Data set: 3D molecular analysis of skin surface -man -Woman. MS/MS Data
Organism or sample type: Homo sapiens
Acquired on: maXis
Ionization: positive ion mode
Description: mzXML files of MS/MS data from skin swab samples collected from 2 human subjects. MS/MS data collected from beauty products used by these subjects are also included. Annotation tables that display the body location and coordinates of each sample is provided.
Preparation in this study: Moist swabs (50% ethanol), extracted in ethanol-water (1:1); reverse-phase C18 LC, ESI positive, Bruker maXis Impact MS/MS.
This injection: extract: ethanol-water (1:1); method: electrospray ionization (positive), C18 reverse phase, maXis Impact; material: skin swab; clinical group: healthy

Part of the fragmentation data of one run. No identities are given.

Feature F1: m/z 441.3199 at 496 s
strong (>30%): 439.3302 441.3204
medium (5-30%): 141.1288 149.9252 171.1031 189.1580 200.1506 202.0473 226.9604 251.1971 253.2232 257.2201 259.1581 269.2155 283.2502 297.1643 306.9186 327.2268 339.1908 348.2831 393.1845 408.3327 409.3267 411.8797 424.4353 425.3379 438.3247 439.2794

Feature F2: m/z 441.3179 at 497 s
strong (>30%): 312.6673 441.3173
medium (5-30%): 95.0858 121.1015 135.0828 205.1485 225.1888 228.1704 231.2110 274.1858 300.9160 315.2241 332.2582 371.8046 377.3090 390.2498 418.8037 425.3745 438.3016 439.3234

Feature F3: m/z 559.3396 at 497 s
strong (>30%): 83.1120 188.7886 195.1003 247.0973 257.0797 280.2634 282.2762 298.2805 310.3137 321.2386 328.2290 339.2898 347.2512 349.3016 351.2908 367.2363 395.8569 447.3169 487.3134 491.2272 499.3153 516.3723 538.4771 538.5363 540.4825 548.8669 557.2735 557.4583

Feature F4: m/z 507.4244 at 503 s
strong (>30%): 126.0125 133.0866 161.0871 177.1110 196.1745 200.9507 221.1385 249.1064 268.2394 269.2835 272.8357 283.1777 307.1621 419.1369 428.2894 442.8860 463.4124 467.3087 467.3411 472.2072 505.3499
medium (5-30%): 141.9194 196.1243 225.2540 285.1823 306.8936 313.3251 464.3984

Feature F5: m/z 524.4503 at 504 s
strong (>30%): 133.0862 134.0900 177.1183 193.1232 208.9001 239.1559 249.2200 260.1717 267.2727 283.1770 283.2570 285.2838 314.3079 320.8714 365.1759 368.2784 419.3678 419.9981 455.6737 488.4873 506.5016 507.4251 508.4240 509.4184 522.6237 524.4558
medium (5-30%): 178.1118 313.3123

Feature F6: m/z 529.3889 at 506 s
strong (>30%): 106.9513 177.0586 187.1485 189.1661 197.0539 225.0393 227.1792 230.0260 243.1676 281.2704 282.9218 298.1806 333.1838 347.2696 353.2892 355.6913 375.2857 401.8150 412.2834 459.1170 470.3714 473.7921 495.3601 510.3697 515.2780 515.3729 526.3336 527.8140

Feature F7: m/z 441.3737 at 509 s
strong (>30%): 169.0805 201.0804 215.9425 221.1504 260.1806 260.2994 261.2250 302.6890 315.9481 329.2277 335.2135 346.1830 347.2652 347.3319 367.2926 367.4070 375.2965 378.9994 399.2490 400.1363 405.3248 414.2207 423.3811 425.0331 425.3286 427.3423 438.4069 439.7498

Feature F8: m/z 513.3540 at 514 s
strong (>30%): 111.0425 123.0424 149.0550 150.0663 183.0890 196.1160 207.0912 209.1126 217.1171 234.9908 242.9222 297.2201 298.2213 298.2256 311.2360 339.2332 340.2430 354.2546 397.2682 413.2939 425.3002 451.0958 455.3059 494.4784 510.8548 511.3452 511.3993 513.3492

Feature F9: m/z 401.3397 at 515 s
strong (>30%): 401.3415
medium (5-30%): 105.0659 117.0702 145.1025 182.1046 255.0377 255.1203 267.3047 268.9603 283.2865 328.7406 331.2354 343.2159 373.2521 381.3421 383.4181 399.3169 399.3686
weak (<5%): 223.9535

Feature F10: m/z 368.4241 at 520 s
strong (>30%): 368.4231
medium (5-30%): 144.9971 208.7877 235.2443 252.8811 299.1850 299.2607 324.3279 325.3288 329.2504 331.2864 333.3182 339.1246 366.1403 366.4012
weak (<5%): 123.0741 248.0178 334.2455 334.3073 359.7946 366.3441

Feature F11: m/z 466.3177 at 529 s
strong (>30%): 466.3168
medium (5-30%): 153.1321 226.7682 250.2796 323.0601 438.0407 451.3665 463.1128 463.3632
weak (<5%): 235.1312 235.8979 242.2899 264.9249 329.1920 340.1918 366.1229 375.1350 428.3144 463.8240 464.2399 464.3257 464.7302

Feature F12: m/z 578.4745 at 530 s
strong (>30%): 421.1970 578.4785
medium (5-30%): 197.1317 200.9421 207.9599 235.1218 254.8690 306.8969 401.2199 442.8606 443.8957 447.8589 513.3541 533.7925 539.2972 553.3557 556.8539 568.6719 570.0349 570.8811 575.3738 575.4269 576.3803 576.5494 576.8888

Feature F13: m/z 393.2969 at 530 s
strong (>30%): 105.0731 113.1369 117.0701 121.1003 135.1180 137.8446 145.1015 147.1184 149.0215 149.1314 158.9595 159.1202 167.0344 175.1499 191.1748 199.1517 217.1903 226.9508 241.1910 241.2127 242.1998 250.1660 251.0766 276.2785 281.2498 317.9288 391.2113 391.3032

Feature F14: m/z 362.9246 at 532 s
strong (>30%): 75.0434 158.9643 160.0301 185.1087 226.9445 260.1610 296.1451 338.3030 345.1723
medium (5-30%): 182.0157 191.0013 227.9621 282.8105 294.9373 306.1195 321.7656 360.3171 361.2863 361.3200

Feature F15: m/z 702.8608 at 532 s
strong (>30%): 184.8948 198.0436 226.9503 263.1261 365.1300 366.1525 430.9142 498.8930 566.7554 573.9090 678.4122 679.4235 689.4417 699.3859 700.1020 700.3864 700.4548 700.4970 700.6234 700.8710
medium (5-30%): 147.1014 159.1074 273.0982 362.9266 426.4577 664.0564 678.7491 686.4556

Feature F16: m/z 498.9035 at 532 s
strong (>30%): 90.9813 165.0850 184.1783 226.9476 229.8442 263.1617 294.9371 355.2638 362.9331 386.8429 440.3255 476.4023 497.3597
medium (5-30%): 158.9568 227.0705 227.8720 267.2424 297.2147 314.3330 320.8737 351.0732 362.9070 362.9222 417.4388 430.9000 435.3196 457.1176 494.8759

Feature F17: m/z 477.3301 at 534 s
strong (>30%): 477.3297
medium (5-30%): 123.9387 160.9684 161.9826 226.9599 236.1606 317.2514 400.2957 431.2394 437.7863 474.3156 475.3442 475.3919 475.4650
weak (<5%): 469.9951

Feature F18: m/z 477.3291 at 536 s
strong (>30%): 477.3338
medium (5-30%): 119.0317 226.9482 226.9752 235.1222 323.3036 407.2432 410.0838 435.3666 452.9751 471.8099 472.0002 474.3597 475.2965 475.3326 475.4007

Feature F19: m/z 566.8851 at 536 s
strong (>30%): 226.9524 362.9228 441.3381 564.3853 564.9201
medium (5-30%): 158.9629 218.0833 235.1161 268.1908 294.9434 295.0988 427.3472 430.8998 430.9120 445.4789 446.8873 479.0791 498.8836 502.8658 531.3637 532.8742 543.7957 548.3909 563.3881 564.4159 564.5086 564.7167 565.3665

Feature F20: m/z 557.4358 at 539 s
strong (>30%): 557.4409
medium (5-30%): 132.9877 219.2098 226.9472 270.9808 275.1842 354.8962 362.9300 404.1951 518.2128 538.5204 543.6501 547.7649 554.3809 555.3759 555.4092 555.5062 555.6938
weak (<5%): 113.0775 255.2343 298.2759 409.1762 416.3537 434.2530 485.1259 491.3842 503.1857 541.4850

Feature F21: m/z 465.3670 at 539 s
strong (>30%): 465.3669
medium (5-30%): 218.9152 243.1762 244.7461 320.3427 333.2009 363.2182 376.2143 394.7435 395.0164 400.7970 422.8811 423.3227 424.3244 425.3404 461.4513 462.4352 463.3730
weak (<5%): 416.3130 463.3344

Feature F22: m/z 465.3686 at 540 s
strong (>30%): 465.3752
medium (5-30%): 191.0623 226.9578 263.1591 320.8710 337.1153 352.2461 397.3192 423.3203 424.3242 425.3416 456.5020 457.4466 461.8845 463.2329 463.3130 463.3552 463.4343
weak (<5%): 364.0808

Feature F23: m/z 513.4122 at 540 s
strong (>30%): 513.4149
medium (5-30%): 200.9424 209.1070 226.9541 227.9658 257.2198 310.9027 313.0296 379.9228 407.6810 422.3544 435.7902 460.3032 511.3907
weak (<5%): 307.2008 308.8846 311.9248 355.8150 362.9348 424.8286 436.6965 442.3463 507.0655 511.3538

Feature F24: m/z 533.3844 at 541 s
strong (>30%): 107.0872 249.2260 276.1632 301.7206 362.9310 460.2818 465.3610 530.7628 531.3549 531.4600 531.6710 533.3793
medium (5-30%): 184.8872 226.9572 296.2658 308.2308 363.2192 390.6820 399.1860 423.3203 424.9969 464.3259 470.3238 516.4894
weak (<5%): 472.2898

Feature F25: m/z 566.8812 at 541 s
strong (>30%): 226.9507 294.9453 362.9292 430.9256
medium (5-30%): 112.9615 158.9640 227.9538 264.0898 337.1043 339.0475 339.2345 344.0833 364.2745 429.4192 430.9151 431.9264 452.3483 497.0359 498.0436 545.3840 547.3473 550.4809 552.4580 553.2302 564.2720 564.4092 564.4466 565.3364

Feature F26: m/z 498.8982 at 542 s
strong (>30%): 226.9507 317.8368 362.9193 497.3607
medium (5-30%): 143.1003 198.2120 223.1203 226.8071 227.9475 230.1163 294.9378 339.2268 343.8763 365.1332 366.1266 430.9338 482.2990 495.8248 496.3124

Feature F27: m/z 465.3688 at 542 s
strong (>30%): 191.0456 217.8832 263.8956 336.2056 384.2955 390.7092 398.0015 427.2809 432.1122 449.4233 465.3675
medium (5-30%): 115.9166 197.9879 226.9420 329.2352 403.3360 447.4017 459.4321 460.4437 462.1836 462.2520 463.3053 463.3824

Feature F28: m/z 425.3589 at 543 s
strong (>30%): 425.3582
medium (5-30%): 90.9831 149.1481 166.1991 213.2161 243.1760 314.2057 325.2234 353.1457
weak (<5%): 89.0307 96.1129 145.0997 147.1206 157.0952 175.1084 240.9526 256.0201 264.1859 266.1273 280.9089 295.2379 311.9694 387.1676 395.4791 399.6738 409.4054 415.7322 418.6552

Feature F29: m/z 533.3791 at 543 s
strong (>30%): 531.3893 533.3802
medium (5-30%): 140.9580 142.9452 226.9384 226.9579 240.8414 281.2593 298.2722 335.2529 420.4653 428.8693 437.7895 452.4568 463.3727 465.3585 467.2151 492.8762 504.4988 510.3182 513.3531 516.4809 524.7117 530.3483 530.4594 531.3326 531.4307 531.8613

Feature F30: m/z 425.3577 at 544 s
strong (>30%): 425.3585
medium (5-30%): 121.0659 146.0722 181.0527 294.2366 311.8252 338.2221 377.7133 408.0573 408.3750 412.1362 423.2286
weak (<5%): 127.9544 226.2223 231.1675 238.2783 286.2581 314.0504 368.2040 393.3839 408.3347 419.3354 421.1633 423.0444 423.2654

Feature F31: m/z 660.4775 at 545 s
strong (>30%): 592.4910
medium (5-30%): 95.0388 184.8865 199.0867 226.9533 238.0817 319.2105 327.0861 355.0669 383.1520 439.1939 456.8235 529.4135 531.1093 561.3895 592.5626 593.5042 595.6528 604.4091 614.4604 614.5088 630.9410 642.4265 649.7672 657.3620 658.1654 658.4309 658.9009

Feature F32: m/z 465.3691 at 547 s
strong (>30%): 465.3700
medium (5-30%): 181.7798 187.7996 221.0351 279.1278 294.9309 313.2441 377.3933 381.2931 401.3119 412.1697 421.8592 458.9373 459.3211 463.3606 463.3995

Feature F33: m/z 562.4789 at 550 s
strong (>30%): 562.4814
medium (5-30%): 219.0981 226.9486 250.1817 278.9613 281.2064 294.9472 324.2771 334.6889 338.7099 362.9241 376.2533 397.8780 430.9099 444.7977 493.2338 493.2601 493.3588 494.2567 541.9489 544.4863 548.9446 558.9694 559.3177 559.3865 559.4777 560.3585 560.3995

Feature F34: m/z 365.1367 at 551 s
strong (>30%): 365.1359
medium (5-30%): 157.1005 158.9639 226.9518 245.2323 325.3210
weak (<5%): 94.9672 118.1558 124.8399 149.0415 163.9797 243.0989 249.1407 254.2117 282.7003 297.1772 299.9044 310.0885 336.8845 351.0698 362.2179 363.2034 363.2508

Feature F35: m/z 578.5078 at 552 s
strong (>30%): 123.1137 185.1361 221.0293 226.9556 236.0629 263.2623 278.2473 284.8464 341.6837 387.2285 431.3141 443.3470 513.3500 541.3657 544.5147 558.4807 561.5092 562.5110 575.4130 575.4608 576.4926 578.5085
medium (5-30%): 335.2720 345.8945 510.9223 513.3951 528.0192 576.3776

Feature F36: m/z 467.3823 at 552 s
strong (>30%): 465.3655 467.3864
medium (5-30%): 252.8967 265.9884 283.1626 302.7273 307.2564 357.2579 381.2388 385.8344 401.3007 422.1455 434.8970 460.1021 461.9269 464.4886 464.7674 465.1537 465.2267

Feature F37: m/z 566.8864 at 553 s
strong (>30%): 158.9644 226.9514 430.9139 498.9088 564.4315
medium (5-30%): 77.9544 131.9370 157.1635 209.1133 252.8722 259.0240 294.9320 299.1960 355.2792 362.9698 382.3212 431.9256 525.3260 548.4341 563.4558 564.2498 564.3680 564.9149 565.2573 565.3235 565.3755 566.8885

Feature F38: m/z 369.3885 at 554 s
strong (>30%): 324.3265
medium (5-30%): 97.1132 148.1880 190.8373 219.8007 226.0351 243.8204 249.0099 267.2633 269.8335 273.1128 291.9487 292.3127 305.9575 309.3683 310.3808 315.3058 320.8575 321.2962 323.0324 326.3294 329.2435 347.9234 352.6954 367.1447 367.3170

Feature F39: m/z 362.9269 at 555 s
strong (>30%): 158.9645 163.0714 226.9507 317.0924 361.1436
medium (5-30%): 87.0496 90.9910 139.8877 159.9601 184.9792 216.8710 227.9568 243.0974 289.1254 297.2224 317.0534 361.1738 361.3132

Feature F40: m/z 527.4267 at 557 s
strong (>30%): 527.4255
weak (<5%): 184.8976 226.9491 257.2544 259.9236 299.2497 320.8543 322.9630 327.0354 335.0129 344.0345 382.7865 388.8466 417.0487 432.8815 440.9893 445.0494 451.3869 468.7227 476.0029 491.3845 508.4839 508.5369 509.5186 524.3478 525.2870 525.3190 525.3965

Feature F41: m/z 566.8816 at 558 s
strong (>30%): 160.0302 226.9512 272.1880 294.9348 362.9251 430.9136 564.4788
medium (5-30%): 90.9775 158.9594 162.9439 184.9815 227.9562 250.2540 276.2585 277.2750 278.2835 295.0263 295.9227 364.9502 467.3534 498.8957 499.3965 519.2602 549.4927 564.3837 564.4268 564.9010 565.3664

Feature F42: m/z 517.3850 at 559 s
strong (>30%): 517.3809
medium (5-30%): 130.9600 190.9798 226.9451 226.9691 233.1192 235.1313 243.9493 287.1388 295.2355 313.0929 314.3268 318.2097 321.1955 356.2356 378.9070 407.1386 412.3156 451.2314 452.2043 473.7182 504.7688 512.9942 514.8667 515.1061 515.3139 515.3594
weak (<5%): 368.1977

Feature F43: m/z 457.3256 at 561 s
strong (>30%): 457.3292
medium (5-30%): 144.8606 152.0701 182.8873 203.8960 221.8351 226.9093 229.8510 348.0712 369.3140 379.4576 385.7684 436.8963 455.1934 455.3241 455.3675
weak (<5%): 252.8685 321.8702

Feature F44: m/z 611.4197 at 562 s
strong (>30%): 611.4263
medium (5-30%): 226.9490 299.1880 326.2479 430.9254 498.8961 562.7027 570.3868 578.4101 588.0649 588.4240 589.3997 593.3783 596.7089 601.5172 604.0974 608.0719 608.4174 608.5120 608.6641 608.7238 608.9293 608.9655 609.0756 609.4343 609.5104 609.7166 609.7706

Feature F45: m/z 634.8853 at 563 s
strong (>30%): 158.9650 226.9498 362.9242 498.9056 566.8917 631.4386
medium (5-30%): 90.9778 254.1330 281.2105 294.9417 323.1786 351.4138 363.2575 430.9056 489.3233 496.3088 561.9252 588.0665 588.4108 589.3864 613.4144 614.0603 621.1335 624.4664 629.9045 631.5432 631.9463 632.0793

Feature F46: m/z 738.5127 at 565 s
strong (>30%): 738.5167
medium (5-30%): 137.1335 226.9499 350.1883 362.9275 505.8578 666.4424 678.6029 690.8001 698.7850 703.4990 709.4905 715.2650 719.1282 719.2320 720.4697 721.7417 726.0686 733.1813 734.4700 734.5778 735.0278 735.5025 735.9866 736.0521 736.1484 736.6886 736.8777

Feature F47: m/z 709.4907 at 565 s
strong (>30%): 365.1305 709.4924
medium (5-30%): 297.0862 325.3083 333.1921 365.1407 367.1380 417.2217 430.3492 434.1645 436.9350 455.2924 571.4167 620.4308 629.8961 662.4509 663.1427 664.7787 666.4887 700.6382 702.6258 705.7684 706.4992 706.7047 706.8235 707.1653 707.5185 707.7474

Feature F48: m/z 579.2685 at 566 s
strong (>30%): 164.9202 576.4930 577.5015
medium (5-30%): 124.9226 130.9510 131.9574 137.9548 142.9387 210.9205 212.9202 233.2279 262.1208 266.1480 311.1523 363.1324 366.3025 431.4595 511.2928 517.1867 519.2347 545.9378 559.0557 572.4387 576.3828 577.3398 577.4083 577.4268 577.5511

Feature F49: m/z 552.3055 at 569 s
strong (>30%): 142.9386 511.2812
medium (5-30%): 113.0356 136.8280 144.9350 147.1212 229.1636 298.3664 312.3330 330.3310 336.7064 345.2920 365.1225 395.7065 411.9928 432.1957 481.2253 481.2646 482.9427 512.2858 513.2863 519.4932 529.1825 529.2863 529.3026 531.2861 549.5619 550.6390

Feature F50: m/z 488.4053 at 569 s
strong (>30%): 488.4099
medium (5-30%): 152.0775 200.9511 205.1001 212.1924 213.9297 233.0790 272.6981 354.8886 419.2845 446.8834 485.3828 486.3652
weak (<5%): 305.9466

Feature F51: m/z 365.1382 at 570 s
strong (>30%): 365.1362
medium (5-30%): 158.9614 226.9528
weak (<5%): 83.9050 105.9226 164.8990 184.8928 208.2533 227.8007 228.9557 231.8530 234.7319 248.0023 288.7433 291.0681 294.9452 299.3126 313.3716 313.6993 318.8743 319.1089 331.0838 358.8969 360.9019 363.1589 363.2689
